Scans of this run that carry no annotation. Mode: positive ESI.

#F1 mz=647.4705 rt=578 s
527.395 / 1
647.470 / 100

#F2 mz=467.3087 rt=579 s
133.087 / 2
144.076 / 4
166.089 / 3
177.110 / 6
289.161 / 2
333.183 / 4
377.217 / 2
391.206 / 2
437.230 / 3
464.302 / 3
464.799 / 2
467.308 / 100

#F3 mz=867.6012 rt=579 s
133.087 / 1
867.601 / 100

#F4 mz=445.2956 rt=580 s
133.086 / 4
177.113 / 4
419.226 / 3
437.236 / 3
442.787 / 6
445.295 / 100

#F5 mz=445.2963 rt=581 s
166.091 / 4
442.286 / 7
442.786 / 5
443.288 / 4
443.336 / 4
445.295 / 100

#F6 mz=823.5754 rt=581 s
823.449 / 2
823.576 / 100

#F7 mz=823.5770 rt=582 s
823.447 / 1
823.576 / 100

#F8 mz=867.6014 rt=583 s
779.549 / 3
867.600 / 100

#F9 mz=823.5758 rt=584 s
819.623 / 1
823.575 / 100

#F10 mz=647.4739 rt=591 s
647.474 / 100

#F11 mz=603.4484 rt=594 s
603.448 / 100

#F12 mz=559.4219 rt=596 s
559.422 / 100

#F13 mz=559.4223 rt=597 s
559.422 / 100

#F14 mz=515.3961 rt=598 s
515.396 / 100

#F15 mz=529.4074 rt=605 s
199.170 / 3
283.261 / 2
284.262 / 2
529.406 / 100

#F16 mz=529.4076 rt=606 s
199.169 / 16
200.173 / 4
283.263 / 19
284.266 / 8
311.293 / 7
526.482 / 5
527.481 / 4
529.406 / 100

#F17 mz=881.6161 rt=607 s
881.616 / 100

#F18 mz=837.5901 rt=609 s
837.590 / 100

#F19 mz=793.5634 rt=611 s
793.563 / 100

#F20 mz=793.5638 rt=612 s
793.564 / 100

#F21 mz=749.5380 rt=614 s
747.520 / 1
749.537 / 100

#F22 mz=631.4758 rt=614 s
631.475 / 100

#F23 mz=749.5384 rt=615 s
309.271 / 1
749.537 / 100

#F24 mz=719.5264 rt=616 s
311.297 / 12
716.518 / 8
717.534 / 5
719.525 / 100

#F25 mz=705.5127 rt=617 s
184.071 / 1
283.265 / 1
307.264 / 1
309.278 / 4
310.282 / 1
311.292 / 1
323.255 / 2
703.511 / 1
705.511 / 100

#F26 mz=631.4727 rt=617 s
253.213 / 4
628.409 / 6
629.501 / 4
631.475 / 100

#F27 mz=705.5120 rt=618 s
184.072 / 5
309.279 / 15
310.277 / 3
705.512 / 100

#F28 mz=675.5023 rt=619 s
283.263 / 4
309.280 / 4
321.244 / 5
672.503 / 8
673.497 / 4
675.501 / 100

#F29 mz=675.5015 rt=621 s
283.269 / 6
672.501 / 5
673.482 / 4
675.500 / 100

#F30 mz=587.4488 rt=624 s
584.442 / 4
585.444 / 4
587.450 / 100

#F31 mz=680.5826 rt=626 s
283.264 / 100
284.266 / 14
297.245 / 4
307.263 / 12
309.274 / 9
311.298 / 10
323.258 / 45
324.262 / 16
325.271 / 9
680.580 / 35

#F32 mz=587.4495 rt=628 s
227.203 / 5
255.232 / 12
256.236 / 5
283.265 / 4
284.266 / 4
568.021 / 3
584.424 / 3
584.521 / 3
585.525 / 2
587.448 / 100

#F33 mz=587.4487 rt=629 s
199.169 / 6
200.168 / 3
227.201 / 24
228.206 / 5
255.232 / 39
256.234 / 19
257.239 / 4
283.264 / 20
284.266 / 11
285.273 / 3
311.295 / 8
312.301 / 3
584.524 / 8
585.435 / 4
585.527 / 10
587.449 / 100

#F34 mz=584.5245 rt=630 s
199.169 / 22
227.201 / 73
228.204 / 7
255.233 / 100
256.236 / 15
283.263 / 60
284.265 / 10
311.294 / 22
584.525 / 33

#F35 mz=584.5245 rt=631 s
199.168 / 17
227.201 / 37
228.203 / 5
255.232 / 100
256.236 / 21
283.265 / 55
284.268 / 12
311.294 / 19
312.299 / 6
584.522 / 22

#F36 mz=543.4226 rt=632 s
543.423 / 100

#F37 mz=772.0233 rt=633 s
133.088 / 100
144.078 / 92
166.092 / 82
177.111 / 77
184.080 / 50
377.215 / 73

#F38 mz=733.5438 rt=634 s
730.472 / 55
730.975 / 42
731.477 / 32
731.981 / 14
733.543 / 100

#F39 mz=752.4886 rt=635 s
166.089 / 7
188.103 / 4
221.139 / 5
377.223 / 4
421.232 / 3
752.488 / 100

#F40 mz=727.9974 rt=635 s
133.088 / 95
144.077 / 100
177.110 / 59
188.101 / 56
210.118 / 32
221.140 / 31
377.213 / 62

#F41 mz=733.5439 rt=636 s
165.055 / 5
730.475 / 100
730.976 / 82
731.479 / 55
731.977 / 20
733.543 / 49

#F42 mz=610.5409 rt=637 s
227.201 / 21
228.207 / 5
253.217 / 100
254.220 / 18
255.233 / 58
256.236 / 10
281.247 / 52
282.249 / 13
283.264 / 87
284.266 / 26
285.270 / 7
309.278 / 25
310.281 / 7
610.539 / 37

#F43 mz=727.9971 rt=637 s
133.087 / 100
144.079 / 43
166.092 / 29
177.115 / 42
210.115 / 21
221.135 / 18
377.215 / 19

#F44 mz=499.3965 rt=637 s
283.262 / 18
284.266 / 7
311.295 / 9
312.299 / 3
496.507 / 8
497.508 / 6
499.397 / 100

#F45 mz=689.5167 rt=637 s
686.446 / 15
686.951 / 11
687.452 / 12
687.954 / 5
689.518 / 100

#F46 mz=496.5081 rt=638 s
283.263 / 100
284.264 / 31
311.295 / 81
312.299 / 24
496.507 / 92

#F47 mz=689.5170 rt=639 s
686.450 / 97
686.951 / 69
687.450 / 51
687.954 / 18
689.516 / 100

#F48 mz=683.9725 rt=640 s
133.086 / 77
144.077 / 65
166.090 / 58
177.113 / 30
188.104 / 35
210.118 / 22
221.139 / 18
265.163 / 17
283.264 / 100
284.262 / 30
311.290 / 50
325.275 / 75
333.188 / 27
421.240 / 27
567.303 / 25
681.580 / 23

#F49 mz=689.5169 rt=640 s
686.449 / 100
686.951 / 92
687.451 / 53
687.953 / 17
689.515 / 44

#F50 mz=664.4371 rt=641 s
133.086 / 4
144.079 / 5
166.091 / 2
177.113 / 2
188.102 / 1
210.117 / 1
221.139 / 1
297.278 / 1
309.272 / 1
311.294 / 15
312.297 / 2
333.186 / 1
377.209 / 1
485.340 / 1
661.474 / 1
664.437 / 100

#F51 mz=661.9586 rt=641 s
133.086 / 51
134.089 / 11
144.076 / 32
166.090 / 31
177.113 / 33
188.103 / 16
210.115 / 14
311.294 / 19
331.170 / 10
377.215 / 17
421.236 / 14
463.251 / 12
527.384 / 10
657.377 / 10
659.468 / 100

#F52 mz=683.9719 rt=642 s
144.077 / 28
166.090 / 18
177.113 / 21
265.167 / 15
283.262 / 100
284.267 / 25
297.244 / 28
311.294 / 34
323.259 / 24
325.273 / 39

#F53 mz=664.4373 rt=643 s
133.087 / 3
134.091 / 1
144.077 / 1
166.091 / 2
177.113 / 3
188.103 / 2
309.276 / 1
311.296 / 14
312.297 / 3
333.187 / 1
377.209 / 1
421.245 / 1
661.474 / 2
664.437 / 100

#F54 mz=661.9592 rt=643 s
133.088 / 25
144.079 / 31
166.089 / 28
177.111 / 34
188.102 / 16
221.139 / 15
311.296 / 16
333.184 / 26
659.470 / 100

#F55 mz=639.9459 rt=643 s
133.087 / 100
144.077 / 31
166.090 / 47
177.113 / 67
210.116 / 48
221.140 / 26
253.217 / 90
254.221 / 38
255.233 / 100
281.246 / 42
289.159 / 27
307.260 / 38
309.277 / 65
310.281 / 26
311.291 / 34
377.213 / 37
636.561 / 48
637.563 / 58

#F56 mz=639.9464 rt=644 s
133.086 / 100
144.077 / 62
166.091 / 40
177.111 / 75
188.105 / 28
210.119 / 32
221.138 / 31
253.216 / 55
255.233 / 91
256.236 / 44
281.246 / 49
307.264 / 41
309.278 / 77
311.291 / 40
377.215 / 47
463.261 / 28
636.552 / 27
637.555 / 45

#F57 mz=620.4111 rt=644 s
133.086 / 3
166.091 / 2
177.114 / 2
283.266 / 2
333.188 / 2
377.221 / 2
617.446 / 3
620.411 / 100

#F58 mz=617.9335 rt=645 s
133.086 / 32
144.078 / 16
166.090 / 19
177.110 / 30
188.102 / 18
210.116 / 12
333.193 / 11
613.338 / 14
615.441 / 100

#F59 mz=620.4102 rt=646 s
133.086 / 2
144.077 / 3
166.091 / 2
177.114 / 3
188.103 / 2
377.214 / 2
419.225 / 1
422.237 / 1
463.236 / 1
613.336 / 1
620.411 / 100

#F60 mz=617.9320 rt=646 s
133.086 / 100
144.076 / 97
166.091 / 63
177.113 / 67
188.102 / 28
221.137 / 25
333.187 / 31
377.219 / 18
421.241 / 22
481.263 / 18
613.350 / 30
615.444 / 59

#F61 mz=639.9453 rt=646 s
133.087 / 28
166.088 / 31
177.115 / 21
253.216 / 70
254.219 / 31
255.233 / 100
256.238 / 57
279.232 / 29
281.247 / 32
282.252 / 34
283.264 / 41
307.261 / 93
308.269 / 34
309.278 / 72
310.282 / 42
311.293 / 30
636.557 / 40
637.555 / 71

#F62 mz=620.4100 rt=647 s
133.086 / 3
144.080 / 3
166.093 / 2
177.112 / 5
241.223 / 3
269.245 / 3
377.216 / 2
620.409 / 100

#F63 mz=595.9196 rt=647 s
133.085 / 35
144.079 / 42
166.091 / 42
177.114 / 37
188.104 / 18
227.203 / 25
241.217 / 31
255.233 / 100
269.247 / 94
270.255 / 14
283.267 / 27
297.280 / 16
377.215 / 14
421.245 / 16
569.304 / 12

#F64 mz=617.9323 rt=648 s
133.087 / 100
144.078 / 53
166.091 / 58
177.114 / 44

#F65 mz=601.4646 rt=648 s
165.054 / 7
255.232 / 14
256.237 / 6
269.247 / 11
270.251 / 6
283.264 / 4
311.297 / 3
598.397 / 64
598.539 / 4
598.898 / 72
599.400 / 51
599.546 / 4
599.901 / 15
601.464 / 100

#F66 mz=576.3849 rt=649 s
133.085 / 3
144.079 / 3
166.090 / 2
177.112 / 2
375.203 / 2
377.215 / 2
569.315 / 1
574.562 / 2
576.385 / 100

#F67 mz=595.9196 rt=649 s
133.088 / 47
166.089 / 35
177.111 / 40
221.137 / 35
227.202 / 26
255.233 / 100
269.249 / 56
270.253 / 22
289.156 / 24
377.213 / 23

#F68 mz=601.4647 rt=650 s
255.231 / 5
269.250 / 4
270.252 / 2
283.264 / 3
598.398 / 27
598.898 / 38
599.400 / 25
599.537 / 3
599.901 / 6
601.464 / 100

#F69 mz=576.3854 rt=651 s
133.087 / 2
144.077 / 3
166.087 / 3
177.117 / 2
188.107 / 1
221.138 / 1
267.272 / 1
333.188 / 2
377.213 / 1
421.245 / 2
569.313 / 2
574.559 / 3
576.384 / 100

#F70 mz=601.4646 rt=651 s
255.231 / 7
269.249 / 5
283.266 / 4
598.400 / 11
598.898 / 13
599.405 / 5
601.464 / 100

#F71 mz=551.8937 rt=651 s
133.086 / 41
144.079 / 94
166.091 / 88
177.113 / 100
221.139 / 30
283.264 / 32
333.190 / 42
525.291 / 37

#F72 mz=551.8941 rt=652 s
133.087 / 100
144.077 / 86
166.088 / 36
177.113 / 86
199.093 / 25
221.138 / 39
331.174 / 31
333.190 / 37
375.203 / 29
377.221 / 25
463.244 / 37
513.379 / 29
525.293 / 26

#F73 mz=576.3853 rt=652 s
133.086 / 4
144.079 / 4
574.571 / 5
576.383 / 100

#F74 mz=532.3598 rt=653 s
133.087 / 3
177.113 / 6
333.190 / 3
377.219 / 4
525.288 / 4
526.291 / 3
532.358 / 100

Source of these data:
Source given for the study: Homo sapiens
Acquired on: maXis
Health: no asthma
Material: child mattress dust
Data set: Mattress Dust
MassIVE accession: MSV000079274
